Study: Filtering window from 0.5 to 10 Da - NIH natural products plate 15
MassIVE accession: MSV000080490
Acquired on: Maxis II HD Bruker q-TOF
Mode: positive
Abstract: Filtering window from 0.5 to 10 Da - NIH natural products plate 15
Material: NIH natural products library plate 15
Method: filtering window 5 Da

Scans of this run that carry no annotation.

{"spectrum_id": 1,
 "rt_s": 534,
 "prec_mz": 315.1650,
 "peak_mz": [297.1490, 241.0867, 255.1021, 298.1520, 242.0901, 257.1166, 256.1057, 223.0746, 201.0546],
 "int": [100, 78, 64, 23, 12, 11, 10, 8, 5]}

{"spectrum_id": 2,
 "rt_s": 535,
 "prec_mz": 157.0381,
 "peak_mz": [79.0214, 116.0037, 146.0046, 125.0098, 106.9932, 128.9502, 80.0250, 101.0055, 113.9636],
 "int": [100, 21, 12, 10, 8, 7, 6, 6, 4]}

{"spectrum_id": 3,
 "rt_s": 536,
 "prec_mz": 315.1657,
 "peak_mz": [297.1479, 241.0855, 255.1031, 149.0599, 239.1600, 313.1068, 298.1490, 257.1158, 242.0938, 233.1547, 259.0935, 257.0159, 313.1632, 187.0357, 240.1684, 275.0222, 223.0744, 163.1469],
 "int": [100, 81, 58, 29, 29, 24, 20, 16, 14, 12, 12, 11, 11, 11, 10, 10, 9, 9]}

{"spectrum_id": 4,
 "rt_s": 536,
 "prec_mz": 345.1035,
 "peak_mz": [330.0732, 331.0782, 315.0486],
 "int": [100, 19, 4]}

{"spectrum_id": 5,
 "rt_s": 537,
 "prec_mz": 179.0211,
 "peak_mz": [101.0038, 119.0488, 163.0386, 102.9998, 162.9727],
 "int": [100, 12, 8, 6, 5]}

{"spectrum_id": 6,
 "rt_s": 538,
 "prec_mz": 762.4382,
 "peak_mz": [378.3375, 396.3453, 744.4186, 301.2894, 360.3262, 379.3395, 745.4200, 726.4029, 318.3181, 554.3717, 397.3513, 336.3228, 116.0706, 173.0444, 568.3782, 203.1815, 361.3280, 378.3804],
 "int": [100, 58, 56, 27, 24, 22, 21, 18, 17, 13, 13, 12, 11, 11, 10, 9, 9, 8]}

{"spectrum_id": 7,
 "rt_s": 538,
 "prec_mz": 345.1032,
 "peak_mz": [330.0737, 331.0785, 315.0508, 330.1212],
 "int": [100, 18, 8, 6]}

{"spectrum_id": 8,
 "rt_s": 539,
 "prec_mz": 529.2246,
 "peak_mz": [200.0322, 352.1734, 301.0787, 353.1756, 201.0355, 251.1243, 124.0364, 364.1730, 127.0732, 186.0160, 302.0838, 389.2184],
 "int": [100, 85, 30, 17, 14, 13, 11, 11, 8, 6, 4, 4]}

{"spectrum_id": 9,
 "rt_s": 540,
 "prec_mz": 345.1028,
 "peak_mz": [330.0735, 331.0742, 315.0539, 163.0787],
 "int": [100, 21, 14, 5]}

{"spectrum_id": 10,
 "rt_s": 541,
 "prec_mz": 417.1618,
 "peak_mz": [221.0812, 195.0658, 389.1602, 249.0764, 390.1634, 196.0694, 222.0858, 206.0587, 223.0862, 117.0534, 337.1107, 369.1330],
 "int": [100, 95, 95, 21, 17, 16, 15, 7, 7, 6, 6, 5]}

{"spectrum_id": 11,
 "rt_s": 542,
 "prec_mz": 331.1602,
 "peak_mz": [297.1479, 255.1014, 241.0856, 298.1521, 256.1037, 299.1297, 331.1577, 242.0909, 199.0390, 257.1154],
 "int": [100, 70, 42, 25, 15, 14, 13, 11, 7, 4]}

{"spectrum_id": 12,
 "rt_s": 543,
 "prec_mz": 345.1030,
 "peak_mz": [345.0979, 330.0727, 331.0789, 287.0643, 315.0525, 325.2528, 113.0975],
 "int": [100, 14, 2, 1, 1, 1, 1]}

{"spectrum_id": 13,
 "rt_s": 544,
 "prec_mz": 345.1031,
 "peak_mz": [330.0729, 331.0729, 315.0491, 163.0776, 343.2275, 81.0731],
 "int": [100, 21, 9, 6, 5, 4]}

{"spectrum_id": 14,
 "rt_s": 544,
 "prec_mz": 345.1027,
 "peak_mz": [330.0744, 331.0782, 303.1302, 306.1343, 220.0629, 332.0800, 292.1264, 315.0507, 343.2240, 343.1662, 285.0637, 212.9928, 289.1053, 173.1017, 300.0759],
 "int": [100, 20, 11, 8, 8, 7, 6, 6, 5, 5, 5, 4, 4, 4, 4]}

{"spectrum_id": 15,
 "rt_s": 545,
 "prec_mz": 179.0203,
 "peak_mz": [101.0032, 119.0482, 163.0394, 162.9704, 102.9983, 102.0069],
 "int": [100, 10, 7, 5, 5, 4]}

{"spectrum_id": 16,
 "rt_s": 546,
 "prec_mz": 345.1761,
 "peak_mz": [289.1079, 303.1227, 217.0504, 231.0645, 215.0697, 229.0874, 290.1106, 330.0724, 271.0959, 257.0799, 304.1264, 235.0582, 292.1273, 218.0534, 272.1017],
 "int": [100, 79, 35, 26, 24, 20, 17, 15, 14, 14, 14, 6, 6, 5, 4]}

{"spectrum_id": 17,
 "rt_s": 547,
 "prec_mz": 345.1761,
 "peak_mz": [289.1071, 303.1229, 217.0502, 231.0655, 229.0860, 215.0704, 290.1107, 304.1260, 271.0955, 257.0813, 235.0610, 330.0717, 218.0535, 271.1294, 232.0678, 245.0811],
 "int": [100, 90, 42, 27, 25, 23, 19, 18, 16, 15, 8, 6, 6, 5, 4, 4]}

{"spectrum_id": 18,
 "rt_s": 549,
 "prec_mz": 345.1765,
 "peak_mz": [289.1071, 303.1224, 217.0500, 229.0869, 271.0942, 231.0668, 215.0710, 330.0728, 290.1139, 257.0821, 304.1259, 235.0564, 218.0558, 232.0711, 273.1149, 245.0795],
 "int": [100, 83, 30, 18, 16, 16, 16, 15, 13, 13, 11, 6, 5, 5, 4, 4]}

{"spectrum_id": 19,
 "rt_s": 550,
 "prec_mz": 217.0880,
 "peak_mz": [149.0593, 217.0841, 121.0273, 111.1167, 181.0208, 215.1217, 135.0802, 212.9941, 173.0944, 204.0482, 174.0496, 112.1210, 179.0043, 147.0764, 140.9945, 184.0937, 163.0080, 134.9788],
 "int": [100, 54, 22, 18, 18, 16, 15, 13, 12, 11, 11, 11, 10, 10, 8, 8, 7, 7]}

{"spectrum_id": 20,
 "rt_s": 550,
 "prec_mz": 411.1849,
 "peak_mz": [217.0834, 235.0935, 333.2033, 218.0857, 409.1186, 149.0588],
 "int": [100, 13, 12, 11, 8, 7]}

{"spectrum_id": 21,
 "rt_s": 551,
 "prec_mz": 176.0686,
 "peak_mz": [149.0597, 101.0031, 121.0280, 144.0339, 126.0224, 84.9951, 103.0056, 176.0672, 116.0038, 162.0455, 119.0486, 146.0084],
 "int": [100, 27, 21, 18, 10, 8, 8, 8, 7, 7, 6, 5]}

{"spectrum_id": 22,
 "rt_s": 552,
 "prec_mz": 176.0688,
 "peak_mz": [149.0592, 101.0026, 116.0058, 146.0061, 119.0488, 121.0259, 84.9955, 126.0213, 144.0338, 176.0687, 125.0111, 97.9902, 150.0618, 162.0424, 167.0596, 103.0050, 91.0548, 121.0661],
 "int": [100, 84, 25, 21, 21, 19, 19, 17, 17, 15, 15, 7, 7, 7, 6, 6, 5, 4]}

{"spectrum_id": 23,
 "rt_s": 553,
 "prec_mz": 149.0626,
 "peak_mz": [149.0604, 121.0282, 123.9915, 114.9880, 105.0347, 116.0054, 81.0720, 123.9611, 88.9793, 106.9082, 147.1036, 116.9731, 134.0099, 93.0714, 99.9271, 125.0090, 120.9439, 129.0346],
 "int": [100, 91, 40, 17, 13, 11, 11, 10, 10, 9, 9, 8, 8, 7, 7, 7, 7, 7]}

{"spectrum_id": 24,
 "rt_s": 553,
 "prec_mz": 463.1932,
 "peak_mz": [199.0152, 389.1882, 135.1161, 267.0808, 177.1616, 461.2082, 255.0775, 149.1313],
 "int": [100, 19, 15, 13, 8, 6, 6, 5]}

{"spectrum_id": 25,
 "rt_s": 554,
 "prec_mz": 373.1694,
 "peak_mz": [195.0653, 205.0862, 196.0671, 177.0546, 206.0871, 341.0790],
 "int": [100, 27, 8, 6, 5, 5]}

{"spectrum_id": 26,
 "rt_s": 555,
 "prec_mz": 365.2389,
 "peak_mz": [231.1381, 161.0592, 187.1117, 232.1408, 133.0654, 189.1271, 213.1284, 203.1432, 201.1276, 188.1163, 162.0630],
 "int": [100, 50, 43, 17, 17, 16, 14, 10, 8, 7, 7]}

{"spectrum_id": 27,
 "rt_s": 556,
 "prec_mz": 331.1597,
 "peak_mz": [255.1016, 299.1273, 256.1053, 199.0397, 213.0555, 297.1479, 300.1296, 241.0855, 257.1109, 298.1545],
 "int": [100, 47, 21, 12, 10, 10, 9, 5, 5, 4]}

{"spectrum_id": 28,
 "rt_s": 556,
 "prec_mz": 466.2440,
 "peak_mz": [199.0159, 389.1864, 201.0134, 135.1177, 267.0781, 391.1841, 177.1647, 200.0195, 390.1910, 464.1754, 213.0285, 189.1662, 293.0965, 121.0979, 109.1014, 239.0426, 255.0775, 127.0762],
 "int": [100, 27, 27, 26, 18, 14, 10, 9, 9, 8, 6, 6, 5, 5, 5, 4, 4, 4]}

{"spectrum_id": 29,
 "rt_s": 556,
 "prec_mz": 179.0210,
 "peak_mz": [101.0034, 163.0388, 119.0496, 102.9990, 149.0593, 91.0545, 162.9750, 102.0056],
 "int": [100, 22, 15, 8, 8, 5, 4, 4]}

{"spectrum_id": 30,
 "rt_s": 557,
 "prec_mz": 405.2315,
 "peak_mz": [271.1306, 289.1407, 290.1432, 272.1365, 121.1008, 403.2100, 149.0941, 101.0601, 93.0720, 139.1125, 127.0778, 255.1034],
 "int": [100, 97, 21, 18, 11, 10, 9, 5, 5, 5, 4, 4]}
